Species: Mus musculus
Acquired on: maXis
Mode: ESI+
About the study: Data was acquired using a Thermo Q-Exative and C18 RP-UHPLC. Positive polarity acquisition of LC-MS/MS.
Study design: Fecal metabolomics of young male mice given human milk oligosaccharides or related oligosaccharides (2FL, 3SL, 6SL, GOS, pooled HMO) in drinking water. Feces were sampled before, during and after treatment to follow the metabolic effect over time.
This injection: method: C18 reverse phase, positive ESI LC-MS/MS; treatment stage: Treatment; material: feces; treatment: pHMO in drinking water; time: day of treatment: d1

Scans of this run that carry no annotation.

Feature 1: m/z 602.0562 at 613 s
117.0856	70%
157.0949	21%
175.1249	29%
197.1058	19%
255.1448	20%
313.1874	35%
331.1939	34%
342.2043	43%
351.2076	48%
351.7101	40%
352.2092	26%
371.2247	41%
380.2270	60%
380.7327	29%
389.2345	70%
390.2393	26%
409.2481	71%
409.7498	43%
410.2596	20%
429.2663	30%
438.2669	90%
438.7682	35%
445.2518	24%
447.2695	100%
448.2752	25%
467.2898	61%
467.7907	34%
496.3061	29%
496.8093	19%
505.3096	44%
506.3149	20%
525.3234	26%
554.3444	21%
563.3493	24%
564.3558	26%
574.3551	25%

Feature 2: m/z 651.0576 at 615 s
115.0663	30%
117.0809	64%
313.1720	57%
331.1823	29%
351.1920	55%
366.1979	60%
373.2046	40%
380.2086	62%
380.7124	37%
389.2161	86%
395.2150	100%
395.7191	52%
402.7246	35%
409.2298	58%
419.2231	50%
424.2368	76%
424.7374	49%
431.2435	47%
431.7484	74%
438.2460	45%
438.7504	34%
447.2542	57%
453.2527	65%
453.7507	43%
467.2650	48%
467.7685	53%
477.2590	42%
482.2692	84%
482.7723	53%
496.2861	38%
505.2873	49%
511.2887	61%
540.3072	51%
563.3235	30%
569.3211	31%
649.3578	28%

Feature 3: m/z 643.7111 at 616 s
99.0697	1%
117.0811	1%
157.1075	1%
175.1180	1%
233.1519	1%
313.1695	1%
315.1691	1%
344.1855	1%
373.2014	2%
375.1995	1%
389.2142	2%
409.2302	1%
431.2424	1%
431.7444	1%
433.2406	1%
438.2474	1%
447.2523	2%
460.2614	1%
467.7677	1%
505.2866	1%
525.3026	1%
549.3110	1%
563.3264	3%
608.3492	1%
621.3637	1%
642.1066	1%
643.7098	100%

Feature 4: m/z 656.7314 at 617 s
117.0798	78%
361.1862	52%
366.2001	46%
389.2144	63%
390.2182	45%
395.2144	51%
409.2240	60%
419.2210	64%
424.2312	100%
433.2355	58%
438.2480	82%
438.7425	74%
447.2510	85%
453.2549	67%
477.2610	68%
482.7803	58%
505.2882	85%
506.2930	42%
535.2913	55%
563.3251	54%
593.3359	51%
621.3613	71%
651.3755	63%
653.3738	44%
653.6181	71%
653.8740	53%
654.1155	43%

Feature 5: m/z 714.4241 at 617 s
115.0646	52%
117.0786	62%
151.0732	37%
177.0969	36%
313.1674	38%
319.1424	41%
345.1769	56%
374.1926	41%
377.1811	43%
380.2068	43%
389.2150	42%
403.2144	62%
409.2295	73%
431.2357	46%
432.2303	66%
432.7302	57%
438.2442	57%
439.2389	54%
447.2527	49%
449.2266	38%
461.2481	97%
467.2640	46%
490.2664	74%
505.2852	39%
519.2841	64%
519.7813	67%
548.3030	54%
548.8026	49%
563.3187	42%
577.3210	40%
658.0484	69%
658.3840	100%
679.3957	52%
692.0737	58%
692.4019	55%
712.0649	48%

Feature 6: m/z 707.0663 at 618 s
117.0776	1%
244.1378	1%
330.1653	1%
389.2083	1%
391.1856	1%
409.2183	1%
410.2121	1%
429.2347	1%
431.2311	1%
438.2389	1%
438.7392	1%
439.2323	1%
446.2355	1%
447.2448	1%
468.2471	1%
468.7448	1%
497.2644	1%
505.2794	1%
526.7875	1%
549.3035	1%
555.3035	1%
563.3187	1%
621.3499	1%
658.7049	1%
659.0328	1%
679.3881	1%
681.3607	1%
707.0668	100%

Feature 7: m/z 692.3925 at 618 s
87.0321	1%
89.0502	1%
108.0720	1%
117.0784	1%
157.1015	1%
175.1131	1%
233.1514	1%
343.1682	1%
359.1819	1%
361.1810	1%
366.1946	1%
375.1931	1%
380.2038	1%
388.1997	1%
389.2078	2%
417.2188	1%
419.2148	2%
438.2440	1%
446.2368	1%
447.2420	1%
463.2324	1%
504.2705	2%
591.3220	1%
621.3524	1%
637.3428	1%
643.6987	1%
644.0353	1%
665.3737	1%
675.3649	1%
679.3821	1%
692.3926	100%

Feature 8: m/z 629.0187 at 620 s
108.0716	1%
117.0768	2%
186.1029	1%
331.1677	2%
351.1800	1%
380.1981	1%
389.2033	2%
409.2181	2%
438.2380	1%
447.2390	3%
458.2479	1%
467.2546	1%
467.7519	1%
496.2711	1%
496.7715	1%
503.2651	1%
505.2719	2%
506.2781	1%
563.3095	2%
564.3122	1%
621.3429	3%
627.3341	1%
629.0180	100%

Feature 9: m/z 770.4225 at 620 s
99.0693	1%
117.0737	1%
151.0692	1%
197.0946	1%
357.1817	1%
376.1911	1%
381.1849	2%
389.1954	1%
395.7024	1%
403.2039	1%
425.7144	1%
439.2224	1%
446.7374	1%
490.2502	1%
496.2616	1%
505.2638	1%
512.2547	1%
548.2936	1%
555.2893	1%
644.0257	1%
692.0458	1%
706.7198	2%
707.0538	2%
707.3848	2%
709.3824	1%
710.3958	1%
721.3929	3%
721.7274	3%
722.0670	3%
722.3989	2%
738.4147	1%
744.2450	1%
766.4317	1%
768.4304	1%
770.4229	100%

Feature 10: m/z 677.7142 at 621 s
108.0729	1%
115.0613	1%
117.0761	2%
175.1149	1%
230.1212	1%
233.1482	1%
255.1286	1%
380.2035	2%
389.2019	2%
395.2064	2%
396.2109	1%
409.2229	1%
419.2112	2%
424.2200	1%
429.2344	1%
445.2311	1%
447.2438	2%
467.2497	2%
482.2577	2%
496.2708	1%
505.2719	2%
579.2931	1%
628.6876	1%
629.0175	2%
629.3538	2%
629.6853	1%
651.3516	1%
674.8662	2%
675.1154	3%
675.3671	2%
675.6118	2%
675.8755	2%
677.7129	100%

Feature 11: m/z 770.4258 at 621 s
150.0757	1%
157.1070	1%
186.1023	1%
374.1854	1%
389.1961	2%
405.1940	1%
409.2200	2%
418.2024	1%
425.2109	1%
425.7066	1%
435.2060	2%
446.2359	1%
454.7331	1%
475.2497	1%
483.2379	1%
505.2677	2%
506.2698	1%
535.2789	1%
540.2944	1%
570.2971	1%
607.3325	2%
621.3392	1%
677.7086	1%
692.0449	2%
692.3887	2%
706.7263	2%
706.8450	1%
721.3976	1%
721.7338	3%
722.0687	2%
725.3754	1%
738.4117	1%
767.0119	1%
767.4261	2%
770.4260	100%

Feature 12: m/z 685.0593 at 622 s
117.0769	76%
133.0710	50%
175.1125	57%
186.1015	73%
233.1454	50%
313.1646	70%
331.1692	53%
347.1663	58%
351.1857	72%
359.1801	70%
380.2020	60%
388.1968	74%
388.7005	53%
389.2039	96%
405.1971	89%
409.2184	77%
417.2129	100%
417.7169	81%
424.2186	72%
437.2331	52%
438.2355	73%
438.7366	59%
446.2295	100%
447.2390	90%
463.2316	56%
467.2549	66%
475.2527	81%
475.7487	57%
487.2677	49%
496.2680	65%
504.2665	85%
504.7702	53%
562.3021	52%
579.3044	53%
621.3428	57%
628.6808	64%

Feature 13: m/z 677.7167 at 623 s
115.0615	1%
117.0783	1%
157.0851	1%
313.1653	1%
351.1832	1%
361.1792	1%
389.2077	1%
395.2078	1%
395.7056	1%
409.2208	1%
424.7259	1%
447.2404	1%
453.2458	1%
453.7504	1%
467.2573	1%
477.2508	1%
482.2632	1%
505.2791	1%
511.2767	1%
511.7749	1%
563.3107	1%
593.3226	1%
598.3268	1%
621.3468	1%
629.0256	1%
629.3550	1%
651.3524	1%
674.8632	1%
675.3596	1%
675.6202	1%
677.7170	100%

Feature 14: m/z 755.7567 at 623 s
89.0508	1%
172.0907	2%
233.1517	1%
347.1640	1%
359.1830	2%
363.1549	1%
388.2013	1%
409.2274	1%
417.2187	1%
432.2119	1%
439.2320	1%
454.2310	1%
460.2488	2%
461.2328	1%
475.2505	1%
483.2517	1%
490.2553	1%
490.7576	1%
497.2681	1%
504.2674	1%
525.7916	1%
548.2872	1%
563.3089	1%
621.3495	1%
651.3514	2%
677.7145	3%
678.3814	1%
692.0576	1%
692.3994	1%
692.7316	1%
693.0532	1%
706.7268	2%
707.0604	2%
707.4011	2%
707.7390	2%
755.7568	100%

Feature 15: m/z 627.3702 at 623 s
117.0771	30%
175.1133	26%
186.1026	20%
313.1624	21%
331.1717	50%
351.1855	33%
380.2065	36%
380.7038	25%
389.2064	100%
390.2058	25%
409.2224	35%
409.7235	34%
438.2373	42%
438.7394	27%
447.2437	74%
467.2560	38%
467.7591	19%
496.2751	39%
505.2781	85%
506.2839	22%
525.2939	19%
554.3092	19%
563.3122	41%
564.3191	24%
621.3483	55%
622.3527	23%

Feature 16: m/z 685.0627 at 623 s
117.0782	70%
133.0712	38%
175.1136	41%
186.1020	44%
313.1594	58%
347.1646	57%
351.1878	37%
380.2033	85%
388.1987	76%
389.2072	55%
405.2029	36%
409.2179	62%
417.2180	100%
417.7177	41%
424.2209	36%
438.2379	75%
445.2242	43%
446.2327	68%
446.7390	40%
447.2401	98%
467.2556	43%
475.2506	94%
475.7547	37%
504.2739	68%
504.7722	42%
505.2799	59%
511.2735	39%
521.2700	47%
533.2855	68%
562.3039	45%
591.3214	38%
621.3479	38%
628.6852	48%
629.0178	78%
629.3585	57%
683.0386	38%

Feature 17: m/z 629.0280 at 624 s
175.1138	1%
233.1512	1%
313.1670	1%
331.1750	1%
342.1858	1%
351.1856	1%
371.1998	1%
380.2054	1%
389.2097	2%
390.2146	1%
409.2256	2%
438.2415	1%
438.7429	1%
447.2458	2%
467.2600	1%
467.7601	1%
496.2778	1%
505.2786	1%
506.2803	1%
563.3151	1%
621.3505	2%
622.3582	1%
629.0287	100%

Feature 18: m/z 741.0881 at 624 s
108.0746	1%
117.0795	1%
172.0891	1%
186.1064	1%
335.1756	1%
380.2054	1%
388.2038	1%
389.2094	1%
395.2099	1%
395.7170	1%
403.2015	1%
417.2197	1%
424.2241	1%
431.2257	1%
446.2418	1%
447.2411	1%
489.2635	1%
497.2679	1%
504.2680	1%
533.2889	1%
629.0279	1%
637.3537	1%
651.3529	1%
677.3924	1%
678.0535	1%
692.0569	2%
692.3881	3%
692.7250	3%
693.0601	2%
693.3984	1%
695.3835	1%
741.0876	100%

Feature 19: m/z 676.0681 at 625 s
117.0785	48%
175.1157	55%
331.1774	50%
366.1918	47%
380.2055	51%
389.2099	76%
409.2195	68%
419.2175	62%
424.2275	59%
438.2400	66%
447.2466	97%
453.2459	55%
467.2518	51%
477.2536	65%
482.2636	57%
491.2688	48%
496.2766	47%
505.2814	94%
511.2804	52%
563.3144	91%
593.3244	49%
621.3536	90%
628.6929	100%
629.0255	90%
629.3602	57%
629.6943	51%
651.3640	63%
665.3738	48%

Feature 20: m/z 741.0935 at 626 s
87.0351	1%
115.0624	1%
117.0777	1%
133.0726	1%
175.1184	1%
197.0960	1%
373.1989	1%
402.2172	1%
403.2077	1%
410.2193	1%
424.7273	1%
438.2461	1%
446.2365	1%
446.7423	1%
447.2527	1%
468.7449	1%
490.7624	1%
505.2892	1%
519.2801	1%
548.2996	1%
555.3117	1%
637.3552	1%
677.3865	1%
680.3942	1%
692.3977	2%
692.7302	2%
693.0724	1%
723.4207	1%
737.4178	1%
741.0933	100%

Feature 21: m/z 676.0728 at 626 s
117.0787	68%
175.1150	73%
389.2119	72%
395.2125	45%
409.2263	66%
419.2185	51%
424.2282	83%
433.2364	45%
438.2430	50%
447.2503	100%
453.2486	48%
477.2576	60%
482.2656	63%
491.2730	48%
505.2836	67%
511.7914	52%
535.2939	51%
540.3018	50%
563.3188	46%
593.3264	43%
621.3583	60%
628.6982	99%
629.0322	81%
629.3672	46%
651.3716	54%

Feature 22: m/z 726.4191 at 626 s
89.0525	1%
175.1125	1%
230.1227	1%
366.1977	1%
375.2012	1%
388.2055	1%
389.2139	1%
402.2202	1%
402.7195	1%
419.2185	1%
424.2270	1%
439.2354	2%
447.2477	2%
475.2588	1%
491.2738	1%
511.2808	1%
518.2876	1%
540.3062	1%
662.7079	1%
677.3898	5%
677.7266	4%
678.0582	5%
678.3954	3%
678.7383	1%
706.3991	1%
707.0663	1%
709.4059	1%
723.0936	1%
724.6843	1%
726.4191	100%

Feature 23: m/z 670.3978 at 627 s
115.0635	51%
117.0790	64%
172.0896	38%
175.1177	37%
313.1673	37%
351.1905	49%
351.6927	35%
361.1835	84%
366.1958	62%
366.6908	41%
371.2068	46%
375.1995	39%
380.2120	42%
389.2119	64%
395.2132	61%
409.2304	72%
419.2227	64%
424.2289	100%
424.7285	43%
431.2375	45%
438.2421	73%
447.2499	99%
453.2477	90%
453.7517	36%
460.7554	41%
467.2607	76%
477.2575	37%
482.2651	63%
482.7709	38%
511.2872	56%
511.7890	53%
525.3026	53%
540.3023	44%
554.3154	44%
629.0329	69%
667.8712	45%

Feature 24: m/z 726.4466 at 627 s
89.0534	1%
115.0665	1%
333.1690	1%
344.1973	1%
352.1968	1%
388.2237	1%
389.2278	1%
391.2052	1%
402.2335	1%
419.2348	1%
424.2436	1%
438.2569	1%
439.2493	1%
446.2558	1%
447.2680	1%
449.2492	1%
453.2644	1%
467.7796	1%
468.2713	1%
504.7921	1%
555.8380	1%
563.3395	1%
593.3592	1%
621.3862	1%
677.4165	3%
677.7486	2%
678.0905	3%
678.4153	1%
726.4479	100%

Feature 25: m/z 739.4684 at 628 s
344.1913	41%
374.2026	47%
409.2378	42%
432.2432	60%
438.2587	35%
447.2643	66%
461.2642	58%
467.2788	38%
468.2740	37%
490.2817	51%
496.3027	45%
505.3037	60%
519.2998	52%
563.3432	52%
577.3381	40%
609.3425	41%
621.3815	43%
635.3752	69%
663.4203	35%
679.4218	42%
692.0943	42%
692.4242	46%
692.7638	71%
735.7749	100%
736.1085	95%
736.4462	51%
736.7797	60%
737.4565	56%

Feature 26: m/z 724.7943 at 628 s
117.0827	23%
157.1104	15%
186.1130	15%
233.1635	16%
313.1808	14%
331.1918	15%
381.2132	14%
389.2304	21%
410.2329	22%
439.2454	17%
446.2548	21%
447.2650	23%
467.2844	29%
468.2676	24%
475.2768	21%
491.2853	17%
496.8014	14%
497.2887	15%
505.2999	20%
511.3040	18%
525.3070	16%
526.3079	15%
563.3419	15%
621.3772	17%
651.3873	16%
677.4147	71%
677.7506	100%
678.0847	43%
678.4144	22%
678.7537	14%
679.4169	16%
721.1024	19%
721.4344	21%
721.7716	36%
722.4471	14%

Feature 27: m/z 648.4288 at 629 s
108.0823	1%
157.1179	1%
175.1285	1%
233.1676	2%
244.1612	1%
273.1598	2%
313.1923	2%
351.2157	1%
380.2341	2%
389.2415	2%
409.2570	3%
429.2691	2%
438.2693	2%
439.2764	2%
445.2694	1%
447.2857	5%
458.2948	2%
467.2971	4%
467.7996	2%
496.3196	2%
505.3254	3%
506.3321	2%
563.3634	2%
628.7482	2%
629.0724	2%
645.6755	2%
648.4277	100%

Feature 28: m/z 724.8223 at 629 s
380.2340	31%
381.2253	33%
389.2389	32%
405.2382	29%
409.2556	53%
417.2495	34%
438.2795	51%
439.2681	67%
447.2835	74%
449.2670	28%
467.3001	39%
468.2881	45%
497.3094	43%
505.3207	47%
526.3313	51%
526.8334	32%
533.3376	38%
555.3493	38%
563.3609	32%
565.3419	31%
621.4030	38%
623.3892	28%
677.4448	100%
677.7787	49%
678.1161	73%
679.4462	46%
681.4305	34%
721.1363	49%
721.4645	81%
721.8013	36%
722.1434	31%

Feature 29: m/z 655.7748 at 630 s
117.0888	69%
175.1298	57%
179.1137	40%
186.1176	41%
313.1918	38%
322.2029	47%
351.2206	47%
371.2345	67%
373.2329	42%
373.7300	47%
375.2287	77%
380.2365	61%
380.7369	49%
389.2446	65%
402.2495	56%
402.7536	45%
409.2570	87%
431.2710	100%
433.2682	97%
434.2703	40%
438.2814	74%
438.7799	45%
447.2823	79%
460.2919	42%
460.7906	79%
467.3030	47%
467.8002	40%
468.3045	42%
489.3081	69%
489.8155	39%
496.3211	44%
505.3204	40%
518.3317	60%
524.3245	49%
547.3474	40%
547.8553	45%

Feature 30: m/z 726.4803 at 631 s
117.0890	1%
333.1814	1%
380.2386	1%
389.2451	1%
409.2571	1%
409.7619	1%
410.2501	1%
439.2761	2%
439.7722	1%
447.2832	1%
467.2980	1%
468.2970	1%
468.7869	1%
475.7979	1%
496.3197	1%
497.3139	1%
505.3297	1%
526.3329	1%
555.3520	1%
563.3664	1%
584.3770	1%
621.4102	1%
663.0986	1%
677.7767	1%
678.1158	1%
679.4510	1%
681.4334	1%
726.4808	100%
